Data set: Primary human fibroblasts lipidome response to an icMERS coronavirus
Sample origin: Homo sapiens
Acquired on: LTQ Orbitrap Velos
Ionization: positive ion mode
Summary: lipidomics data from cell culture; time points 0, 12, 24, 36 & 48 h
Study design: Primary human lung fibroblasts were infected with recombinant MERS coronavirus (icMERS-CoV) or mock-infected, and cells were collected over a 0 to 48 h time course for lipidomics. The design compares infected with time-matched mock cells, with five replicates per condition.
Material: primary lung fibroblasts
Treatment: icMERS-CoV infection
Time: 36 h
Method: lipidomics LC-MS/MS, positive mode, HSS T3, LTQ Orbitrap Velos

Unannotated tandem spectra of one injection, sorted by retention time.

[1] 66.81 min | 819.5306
Mz = [463.5593, 445.5280, 760.7345, 322.0222, 801.9698, 802.7371, 184.1005, 634.7997, 759.7738, 462.5516, 800.7579, 185.1145, 333.3963, 678.8259, 480.6935, 790.0834, 810.6984, 361.4295]
I = [999, 569, 402, 177, 96, 94, 89, 76, 66, 46, 45, 30, 28, 20, 19, 16, 14, 13]

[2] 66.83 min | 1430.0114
Mz = [854.5841, 851.8346, 576.6635, 1411.3258, 579.4182, 825.5164, 1412.4622, 880.7279, 850.6587, 852.7323, 1371.2562, 1354.0657, 853.8464, 935.9464, 1091.8457, 834.6670, 878.2264, 1384.0176]
I = [999, 885, 884, 698, 419, 411, 369, 369, 359, 353, 330, 303, 263, 260, 239, 230, 215, 199]

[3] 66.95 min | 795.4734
Mz = [735.6436, 736.7008, 183.9810, 654.7227, 739.6541, 738.6759, 777.7797, 776.7753, 612.6464, 737.7704, 778.6624, 264.2564, 734.9938, 611.7403, 185.0346, 340.0438, 614.7910, 605.7542]
I = [999, 716, 689, 164, 137, 132, 105, 95, 92, 81, 65, 59, 47, 45, 43, 41, 41, 40]

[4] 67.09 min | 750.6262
Mz = [183.9879, 626.6460, 184.9933, 185.9792, 390.3633, 732.6977, 479.4713, 507.5018, 364.3310, 733.8062, 493.4382, 387.4041, 392.2879, 715.8555, 512.6212, 627.7647, 361.3401, 465.4921]
I = [999, 326, 312, 105, 102, 97, 84, 70, 66, 39, 35, 29, 19, 14, 13, 13, 12, 12]

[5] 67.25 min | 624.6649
Mz = [606.7851, 300.3603, 607.7191, 605.7641, 589.7637, 323.3812, 296.3214, 566.5724, 268.2338]
I = [999, 957, 674, 271, 258, 132, 116, 90, 84]

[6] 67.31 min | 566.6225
Mz = [549.6479, 548.8497, 282.2900, 300.3410, 153.1253, 267.2313, 547.9242, 139.1040, 125.0809, 167.0972, 183.1149, 155.1647, 141.1167]
I = [999, 166, 61, 38, 38, 38, 35, 33, 26, 12, 12, 11, 10]

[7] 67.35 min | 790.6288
Mz = [184.0195, 605.6769, 184.9882, 666.8084, 649.7960, 772.8734, 186.0102, 771.9067, 731.6235, 747.6718]
I = [999, 185, 101, 87, 46, 35, 32, 24, 18, 15]

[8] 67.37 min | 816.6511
Mz = [184.0226, 185.0008, 799.8468, 676.6570, 185.9957, 758.6705, 757.9698, 798.9055]
I = [999, 190, 113, 75, 48, 36, 21, 19]

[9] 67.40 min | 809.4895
Mz = [435.4490, 417.4691, 340.0434, 792.2947, 750.6891, 749.7430, 319.3473, 347.3666, 333.3889]
I = [999, 526, 162, 160, 77, 18, 18, 13, 11]

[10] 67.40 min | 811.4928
Mz = [184.0732, 146.9817, 627.5273, 627.5916, 751.6044, 751.4915, 605.5507, 628.5335, 628.5896, 752.6127, 752.5048, 185.0777, 606.5497, 340.0053, 95.0851, 341.9992, 109.1008, 341.0069]
I = [999, 246, 190, 122, 109, 88, 87, 87, 67, 64, 50, 42, 39, 32, 29, 21, 21, 20]

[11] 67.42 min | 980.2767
Mz = [281.0512, 221.0844, 299.0618, 355.0701, 359.0285, 341.0176, 149.0449, 225.0431, 415.0370, 285.0097, 239.0951, 344.9765, 429.0883, 400.9849, 167.0555, 207.0326, 147.0656, 326.9661]
I = [999, 968, 929, 906, 892, 820, 805, 668, 477, 382, 368, 237, 217, 193, 163, 125, 122, 117]

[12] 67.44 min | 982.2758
Mz = [149.0449, 225.0432, 299.0618, 281.0514, 221.0846, 359.0287, 285.0096, 341.0179, 239.0951, 282.0513, 344.9767, 361.0263, 300.0629, 355.0707, 283.0492, 343.0165, 167.0555, 360.0294]
I = [999, 682, 661, 656, 651, 528, 484, 455, 239, 239, 216, 210, 206, 199, 193, 185, 176, 175]

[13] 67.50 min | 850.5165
Mz = [791.6967, 183.9592, 790.7032, 667.7766, 666.8146, 709.7670, 832.9817, 832.0311, 576.6444, 807.7769, 577.7584, 815.7921, 727.8710, 492.3591, 792.4568, 554.5540, 833.8235, 184.9593]
I = [999, 905, 869, 90, 53, 43, 40, 37, 21, 20, 19, 18, 14, 13, 12, 12, 12, 12]

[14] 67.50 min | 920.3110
Mz = [221.0845, 225.0431, 149.0449, 184.0735, 239.0951, 281.0512, 299.0618, 295.1031, 207.0324, 355.0703, 369.1219, 167.0555, 147.0656, 185.0770, 209.0117, 285.0099, 341.0176, 359.0285]
I = [999, 774, 488, 457, 399, 361, 348, 213, 122, 120, 89, 79, 78, 57, 56, 41, 35, 32]

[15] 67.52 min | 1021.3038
Mz = [524.5763, 525.5801, 390.0339, 496.5452, 497.5476, 330.9612, 184.0735, 329.9591, 389.0334, 820.5847, 328.9579, 838.5795, 819.5839, 388.0267, 264.2671, 837.5731, 319.1171, 268.2987]
I = [999, 885, 866, 812, 796, 786, 550, 330, 220, 192, 116, 88, 83, 83, 67, 65, 60, 59]

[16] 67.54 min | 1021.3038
Mz = [525.6877, 962.6880, 524.6385, 497.6608, 961.6740, 390.1001, 1003.2114, 1004.1062, 330.9802, 838.7392, 960.7222, 977.0506, 837.7171, 613.7447, 389.1549, 985.1210, 330.1332, 976.0839]
I = [999, 858, 807, 759, 428, 244, 141, 122, 121, 107, 80, 67, 66, 53, 53, 49, 34, 34]

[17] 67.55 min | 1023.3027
Mz = [963.7985, 1006.0706, 1005.1204, 526.8627, 962.8785, 525.7277, 390.1268, 498.7202, 964.7973, 950.0703, 987.1152, 497.8398, 839.8961, 937.6747, 965.8356, 727.5527, 389.1794, 499.6034]
I = [999, 710, 670, 503, 469, 393, 386, 330, 273, 175, 171, 168, 159, 151, 141, 135, 135, 129]

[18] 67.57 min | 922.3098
Mz = [221.0843, 225.0429, 149.0448, 184.0734, 239.0952, 281.0509, 299.0614, 222.0846, 226.0430, 223.0804, 295.1033, 227.0382, 207.0323, 301.0588, 282.0511, 240.0947, 167.0556, 147.0656]
I = [999, 768, 642, 439, 376, 358, 347, 275, 169, 167, 166, 163, 133, 129, 118, 107, 107, 103]

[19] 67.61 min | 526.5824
Mz = [507.9351, 269.7714]
I = [999, 175]

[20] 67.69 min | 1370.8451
Mz = [1354.1984, 1353.2112, 1360.0643, 429.4965, 356.1957, 1120.6127, 851.4373, 1253.4609, 1011.3082, 1155.3674, 1184.1117, 471.1663, 435.4716, 1006.0725, 1277.0355, 1115.9182, 533.6342, 1240.1465]
I = [999, 670, 623, 560, 536, 502, 455, 442, 417, 385, 357, 341, 314, 298, 290, 288, 281, 273]

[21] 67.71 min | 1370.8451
Mz = [1353.1956, 1353.9105, 1078.6633, 341.1316, 325.1641, 1312.8427, 766.5529, 1083.2317, 895.8008, 1198.2346, 849.8818, 975.4095, 1127.9061, 550.5939, 736.9149, 1129.2151, 443.3481, 665.3011]
I = [999, 779, 509, 459, 393, 387, 380, 344, 336, 320, 294, 293, 287, 280, 275, 260, 245, 243]

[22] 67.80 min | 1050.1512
Mz = [525.5800, 526.5831, 524.5768, 527.5865, 268.3001, 296.3314, 297.3348, 269.3034, 507.5697, 506.5672]
I = [999, 551, 502, 35, 32, 31, 24, 22, 21, 11]

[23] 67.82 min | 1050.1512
Mz = [525.6687, 524.7704, 526.5948]
I = [999, 529, 430]

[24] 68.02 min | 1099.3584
Mz = [225.0431, 251.0949, 223.0638, 221.0845, 226.0431, 149.0446, 281.0515, 299.0624, 207.0325, 490.3079, 550.5908, 252.0959, 227.0383, 253.0903, 491.3115, 224.0636, 282.0526, 209.0143]
I = [999, 670, 630, 227, 208, 198, 195, 185, 179, 172, 156, 141, 137, 108, 97, 82, 75, 72]

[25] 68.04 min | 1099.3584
Mz = [225.0431, 251.0951, 223.0637, 490.3079, 221.0846, 281.0508, 226.0429, 149.0449, 207.0320, 299.0611, 252.0965, 224.0642, 239.0949, 209.0121, 282.0499, 355.0705, 487.3725, 300.0626]
I = [999, 818, 568, 495, 288, 225, 221, 189, 182, 174, 160, 124, 103, 87, 69, 67, 63, 59]

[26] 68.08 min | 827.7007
Mz = [183.9651, 809.7849, 768.7096, 767.8101, 184.9073, 686.8130, 810.8155, 769.8784, 798.0909, 575.4960, 792.0539, 818.3054, 798.7484, 697.0201]
I = [999, 305, 45, 38, 36, 32, 20, 18, 17, 17, 16, 15, 12, 11]

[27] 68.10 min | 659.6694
Mz = [641.7202, 393.3767, 365.3091, 407.4055, 337.3862, 323.3701, 267.2673, 351.3609, 603.6550, 379.4322, 491.4980, 309.3298, 449.4614, 421.3933, 253.1487, 281.2079, 601.5938, 477.5553]
I = [999, 142, 132, 125, 118, 116, 106, 100, 96, 91, 89, 88, 86, 82, 82, 82, 77, 76]

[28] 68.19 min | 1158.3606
Mz = [237.0924, 574.4791, 311.1192, 575.5265, 355.1545, 608.7832, 385.2140, 459.2746, 429.2495, 996.9391, 977.3955, 1051.3737, 371.0995, 267.0092, 1140.3635, 281.0011, 755.3654, 1126.6696]
I = [999, 742, 541, 435, 328, 317, 278, 264, 234, 216, 187, 164, 162, 158, 144, 133, 131, 127]

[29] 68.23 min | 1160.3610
Mz = [636.8692, 237.0946, 608.9236, 524.7498, 534.4258, 311.1865, 430.4005, 1124.1683, 1143.3459, 385.2642, 238.0877, 575.5784, 313.1981, 606.9551, 1142.3019, 609.7960, 355.1816, 1103.2725]
I = [999, 391, 216, 206, 193, 180, 160, 154, 137, 130, 122, 116, 116, 110, 108, 93, 89, 83]

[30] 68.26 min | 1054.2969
Mz = [355.0704, 221.0845, 149.0449, 299.0620, 281.0512, 225.0432, 359.0284, 356.0705, 341.0178, 285.0097, 239.0951, 415.0374, 360.0286, 282.0515, 300.0623, 342.0184, 344.9763, 222.0848]
I = [999, 948, 841, 764, 752, 636, 597, 525, 493, 426, 402, 330, 276, 256, 246, 220, 194, 192]

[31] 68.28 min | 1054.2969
Mz = [355.0704, 221.0846, 281.0513, 299.0620, 149.0450, 359.0287, 341.0179, 225.0433, 415.0370, 285.0099, 239.0952, 344.9765, 400.9853, 429.0887, 266.9990, 207.0326, 167.0556, 147.0659]
I = [999, 718, 683, 673, 558, 551, 503, 493, 350, 349, 309, 179, 157, 125, 115, 98, 94, 80]

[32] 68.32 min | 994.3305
Mz = [221.0845, 225.0431, 149.0449, 239.0951, 299.0615, 281.0515, 295.1026, 355.0700, 207.0329, 369.1234, 209.0121, 167.0553, 184.0723, 147.0651, 285.0098, 359.0321, 227.0235, 390.0333]
I = [999, 793, 526, 410, 376, 360, 217, 142, 115, 72, 60, 58, 53, 52, 41, 41, 36, 31]

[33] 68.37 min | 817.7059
Mz = [184.0410, 799.8652, 184.9925, 186.0279, 799.0403, 800.9330]
I = [999, 262, 258, 91, 23, 11]

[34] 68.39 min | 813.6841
Mz = [184.0107, 795.8637, 753.6920, 754.6732, 795.1075, 629.7562, 755.7382]
I = [999, 229, 109, 57, 24, 19, 15]

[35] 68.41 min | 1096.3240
Mz = [1079.2012, 1080.2273, 470.4684, 995.7799, 1037.2352, 487.4868, 472.4744, 937.7747, 1034.4376, 527.6937, 1039.0244, 1053.3920, 437.4421, 830.7551, 953.2046, 486.4933, 752.7540, 1021.0762]
I = [999, 613, 288, 242, 239, 199, 175, 170, 168, 167, 162, 152, 149, 146, 140, 136, 135, 131]

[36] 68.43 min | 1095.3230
Mz = [490.4451, 1078.0817, 1077.1494, 491.5655, 1034.3142, 532.5621, 492.4448, 533.5569, 486.4894, 1036.0215, 1078.7151, 1037.2700, 463.3239, 1035.1960, 603.8082, 1059.3857, 1019.1492, 706.9017]
I = [999, 977, 860, 463, 406, 390, 362, 353, 265, 259, 252, 224, 210, 205, 189, 187, 179, 177]

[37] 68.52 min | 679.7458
Mz = [366.3723, 660.7009, 661.7052, 352.3935, 548.5777, 662.7155, 184.0736, 367.3753, 353.3984, 356.3868]
I = [999, 920, 813, 807, 639, 382, 371, 310, 246, 220]

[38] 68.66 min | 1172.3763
Mz = [251.0963, 355.1818, 1155.1477, 1127.4520, 281.0855, 920.9442, 445.2185, 252.1443, 341.1435, 325.0377, 299.0321, 576.4991, 1097.5918, 987.0713, 1156.0319, 430.4316, 1130.0557, 372.2143]
I = [999, 443, 443, 438, 405, 403, 370, 355, 312, 308, 280, 240, 240, 213, 212, 205, 205, 198]

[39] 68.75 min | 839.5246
Mz = [779.6134, 780.6171, 655.6202, 184.0736, 656.6252, 146.9820, 654.6163, 340.0056, 778.6083, 95.0853, 341.9981, 97.1011, 185.0763, 341.0099, 123.1171, 774.5500, 111.1169, 109.1006]
I = [999, 879, 857, 793, 639, 151, 146, 68, 57, 53, 41, 38, 33, 28, 27, 27, 25, 24]

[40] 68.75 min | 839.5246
Mz = [779.7771, 780.7523, 778.9711, 465.5625, 445.6555, 655.8315, 822.0556, 184.0132, 656.7986, 822.6995, 781.4650, 342.0468, 340.0787]
I = [999, 451, 109, 84, 52, 51, 26, 21, 18, 18, 17, 15, 13]

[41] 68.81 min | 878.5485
Mz = [819.7825, 860.9388, 737.8603, 860.1094, 695.8068, 835.8530, 861.6970, 818.8835, 184.1319, 604.7187, 838.8721, 640.5965, 562.5496, 846.8323, 838.0546, 851.0365, 607.7063, 610.6570]
I = [999, 599, 564, 347, 327, 321, 301, 292, 291, 258, 226, 204, 169, 160, 151, 150, 144, 119]

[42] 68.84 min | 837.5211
Mz = [654.6161, 778.6083, 146.9819, 340.0052, 184.0734, 614.6226, 632.6339, 95.0852, 109.1011, 97.1010, 653.5948]
I = [999, 423, 108, 42, 26, 24, 20, 17, 16, 14, 11]

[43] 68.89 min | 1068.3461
Mz = [221.0845, 225.0432, 149.0450, 239.0950, 281.0513, 299.0620, 222.0850, 226.0433, 207.0326, 295.1032, 300.0621, 282.0517, 355.0700, 240.0960, 167.0556, 147.0657, 150.0436, 209.0116]
I = [999, 832, 582, 408, 384, 365, 225, 169, 165, 149, 131, 114, 109, 108, 102, 87, 57, 57]

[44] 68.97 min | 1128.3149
Mz = [221.0843, 355.0702, 149.0448, 225.0431, 359.0284, 299.0616, 281.0511, 341.0175, 285.0098, 356.0698, 239.0951, 360.0290, 342.0186, 300.0620, 415.0364, 282.0513, 222.0849, 400.9842]
I = [999, 965, 862, 806, 782, 757, 756, 696, 471, 411, 381, 323, 317, 283, 282, 228, 209, 208]

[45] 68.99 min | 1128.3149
Mz = [355.0703, 221.0845, 359.0287, 281.0512, 341.0179, 149.0450, 299.0619, 225.0432, 285.0098, 239.0952, 415.0370, 400.9847, 429.0885, 344.9767, 266.9992, 207.0326, 167.0556, 147.0658]
I = [999, 873, 727, 716, 687, 679, 657, 645, 435, 340, 303, 225, 204, 163, 151, 123, 123, 102]

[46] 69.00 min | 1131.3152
Mz = [221.0846, 149.0450, 225.0433, 281.0512, 355.0703, 299.0620, 359.0289, 341.0179, 285.0098, 356.0708, 357.0673, 360.0289, 342.0183, 239.0952, 300.0622, 222.0849, 361.0266, 282.0520]
I = [999, 862, 763, 712, 692, 687, 547, 544, 501, 436, 414, 391, 374, 356, 343, 325, 289, 280]

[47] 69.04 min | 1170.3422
Mz = [1152.3207, 532.5850, 1110.9279, 889.7410, 518.3506, 1064.2925, 602.7150, 1153.0647, 620.6919, 849.8057, 979.6870, 479.5184, 546.8246, 560.5741, 894.0715, 492.5973, 1161.3813, 1052.1543]
I = [999, 499, 356, 306, 292, 223, 216, 213, 203, 197, 178, 176, 170, 162, 161, 160, 156, 156]

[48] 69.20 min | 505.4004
Mz = [487.5259, 447.4314, 497.2155, 267.3016, 488.5917, 445.4974, 469.7675, 496.0318, 109.0397, 139.0521, 125.0280, 459.4841, 221.2276, 179.1423, 417.3546, 283.0793, 446.4382, 249.3106]
I = [999, 172, 125, 119, 96, 96, 93, 69, 67, 50, 50, 48, 43, 43, 43, 40, 39, 38]

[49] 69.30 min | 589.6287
Mz = [571.7228, 543.7255, 151.0905, 553.7626, 379.4576, 463.6502, 449.6520, 505.6672, 193.2253, 421.5141, 533.7361, 519.7307, 165.1520, 305.3630, 337.4002, 179.1856, 235.2920, 572.6909]
I = [999, 269, 114, 108, 89, 87, 84, 70, 69, 69, 59, 57, 54, 48, 46, 45, 39, 39]

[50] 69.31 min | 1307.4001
Mz = [237.0794, 238.0804, 223.0637, 239.0779, 1007.3855, 311.0956, 221.0838, 149.0441, 608.5825, 1008.0437, 970.8318, 767.1708, 400.9073, 1279.5228, 123.8865, 429.4052, 662.2915, 900.6365]
I = [999, 152, 152, 103, 49, 47, 45, 43, 43, 42, 41, 41, 37, 37, 37, 36, 36, 36]

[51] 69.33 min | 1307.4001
Mz = [311.0933, 371.1291, 429.1901, 1290.2761, 355.1107, 905.1746, 1053.4049, 385.1378, 1248.5300, 609.2652, 1240.6282, 831.4196, 979.3621, 1275.3176, 431.0468, 430.1384, 298.9604, 1051.4691]
I = [999, 879, 866, 697, 685, 653, 621, 606, 595, 592, 570, 556, 522, 475, 428, 424, 394, 390]

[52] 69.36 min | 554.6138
Mz = [536.1862, 297.8428, 296.8093, 535.5550, 300.9288, 302.0343]
I = [999, 386, 303, 85, 28, 27]

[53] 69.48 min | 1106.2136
Mz = [553.6121, 552.6094, 554.6151, 296.3318, 555.6168, 297.3352, 535.6021, 534.6000]
I = [999, 617, 431, 64, 49, 41, 23, 14]

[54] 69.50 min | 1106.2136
Mz = [553.7303, 553.0604, 554.4730, 536.1889, 296.9124, 535.1207, 555.5071]
I = [999, 900, 304, 20, 15, 14, 14]

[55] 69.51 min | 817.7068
Mz = [184.0076, 799.7621, 184.9941, 185.9925]
I = [999, 251, 217, 83]

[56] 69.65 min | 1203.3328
Mz = [429.2062, 355.0850, 430.1100, 281.0871, 503.1643, 341.0166, 356.0527, 504.1785, 650.8540, 651.7295, 1186.4371, 324.9919, 282.0260, 266.9528, 342.0092, 299.1551, 415.2029, 369.0883]
I = [999, 562, 454, 400, 390, 301, 280, 276, 223, 218, 145, 144, 140, 134, 125, 104, 90, 77]

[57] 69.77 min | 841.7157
Mz = [183.9795, 823.7651, 783.7535, 782.7336, 781.7737, 832.3841, 780.8398, 613.7949, 794.6324, 756.6632, 184.8862]
I = [999, 393, 166, 147, 112, 17, 15, 13, 11, 11, 10]

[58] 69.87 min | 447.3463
Mz = [289.1269, 141.0683, 307.1901, 85.0269, 99.0179, 148.9840, 288.0891, 429.5066, 286.9604, 431.0674, 83.0469, 167.0698]
I = [999, 803, 382, 240, 188, 80, 48, 32, 23, 21, 17, 16]

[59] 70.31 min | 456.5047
Mz = [301.3293, 302.3326, 300.3261, 330.3642, 329.3595, 283.3179, 328.3568, 284.3213]
I = [999, 937, 267, 66, 52, 12, 11, 10]

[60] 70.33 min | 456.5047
Mz = [301.3196, 302.3316, 300.3213, 330.3439, 439.4003, 438.3597, 427.4716]
I = [999, 941, 273, 34, 21, 20, 12]

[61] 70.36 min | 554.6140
Mz = [535.9058, 297.6712, 296.6145]
I = [999, 326, 270]

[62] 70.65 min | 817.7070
Mz = [184.0005, 799.8464, 184.9931, 186.0023, 799.1087]
I = [999, 247, 206, 64, 27]

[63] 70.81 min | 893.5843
Mz = [184.0734, 185.0772, 340.0021, 95.0851, 124.9997, 636.5063, 97.1005, 521.9760, 835.2916, 283.2639, 403.7978, 773.3508, 184.8081, 203.9230, 206.9564, 603.2352, 456.1491, 100.8813]
I = [999, 62, 43, 31, 26, 19, 17, 16, 16, 15, 14, 14, 13, 13, 13, 13, 13, 13]

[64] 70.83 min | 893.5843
Mz = [519.6183, 501.6947, 876.0542, 808.6681, 636.8765, 875.0359, 876.8408, 833.8552, 552.7704, 835.9413, 184.0116, 637.7637, 600.7874, 610.7952, 524.8986, 586.6896, 599.5358, 611.7169]
I = [999, 654, 555, 313, 264, 217, 206, 206, 195, 180, 131, 130, 130, 117, 115, 109, 103, 98]

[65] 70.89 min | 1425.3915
Mz = [299.0618, 221.0847, 225.0430, 149.0449, 281.0511, 355.0709, 341.0179, 359.0290, 285.0099, 239.0956, 415.0367, 266.9991, 400.9854, 344.9763, 360.0295, 342.0174, 282.0530, 324.9858]
I = [999, 916, 886, 838, 792, 650, 647, 626, 579, 396, 255, 240, 226, 215, 186, 185, 181, 166]

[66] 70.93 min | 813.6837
Mz = [184.0029, 795.8325, 539.5809, 538.6979, 553.5983, 753.7270, 540.6960, 552.6493, 754.7748, 755.9630, 794.9354, 554.5746, 537.5617, 525.6426, 567.6985, 524.7126, 771.9611, 557.5439]
I = [999, 297, 190, 107, 86, 81, 73, 64, 59, 56, 47, 41, 34, 32, 31, 30, 22, 19]

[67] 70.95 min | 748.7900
Mz = [184.0146, 713.8488, 731.8570, 730.8738, 695.8124, 364.2628, 712.9300, 674.9212, 607.6620, 385.3622, 690.8687, 510.5644, 729.9949, 688.8313, 669.8582]
I = [999, 587, 158, 96, 73, 54, 27, 24, 20, 19, 16, 15, 15, 11, 10]

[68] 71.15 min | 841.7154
Mz = [184.0123, 823.8768, 585.5909, 782.8128, 599.6387, 573.6666, 781.7545, 571.5746, 587.6103, 559.6467, 557.5385, 785.8710, 563.7323, 824.8555, 783.7819, 551.6714, 601.7577, 822.9407]
I = [999, 374, 202, 93, 62, 61, 58, 52, 47, 43, 43, 35, 31, 26, 25, 22, 20, 20]

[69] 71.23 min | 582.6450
Mz = [564.1863, 325.8828, 297.8726, 353.8943, 563.5565, 296.8087, 324.8815, 352.8397, 270.0098, 269.1868]
I = [999, 119, 89, 84, 83, 73, 71, 45, 31, 25]

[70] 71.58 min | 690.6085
Mz = [340.3575, 312.3260, 184.0738, 284.2948, 368.3894, 97.1006, 354.3778, 109.1008, 95.0854, 111.1164, 151.1489, 399.3936, 223.1122, 647.2095, 270.2765, 442.3201, 621.9362]
I = [999, 956, 96, 89, 57, 44, 29, 25, 24, 23, 23, 19, 18, 17, 16, 15, 15]

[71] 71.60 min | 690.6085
Mz = [340.4103, 370.4198, 672.7943, 673.8201, 371.3804, 369.4218, 368.4336, 672.0313, 549.6420, 632.8018, 655.0913, 590.7926, 655.8417, 341.4123, 631.6931, 630.7521, 270.3347, 630.0814]
I = [999, 305, 275, 273, 270, 153, 84, 59, 47, 33, 25, 25, 24, 21, 20, 20, 17, 17]

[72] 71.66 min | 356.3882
Mz = [338.4191, 296.2004]
I = [999, 15]

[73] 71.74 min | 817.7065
Mz = [183.9996, 799.8381, 184.9981, 186.0269, 581.7843, 758.2361, 580.8420]
I = [999, 300, 213, 67, 46, 15, 11]

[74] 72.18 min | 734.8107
Mz = [717.6820, 183.9628, 716.1000, 370.4395, 195.1411, 536.7262, 183.1168, 169.1777, 197.0123, 167.0633, 153.0341, 155.1520, 211.2044, 181.1607, 138.9897, 356.3886, 225.2117]
I = [999, 124, 44, 36, 24, 22, 21, 21, 20, 16, 16, 16, 15, 15, 14, 12, 12]
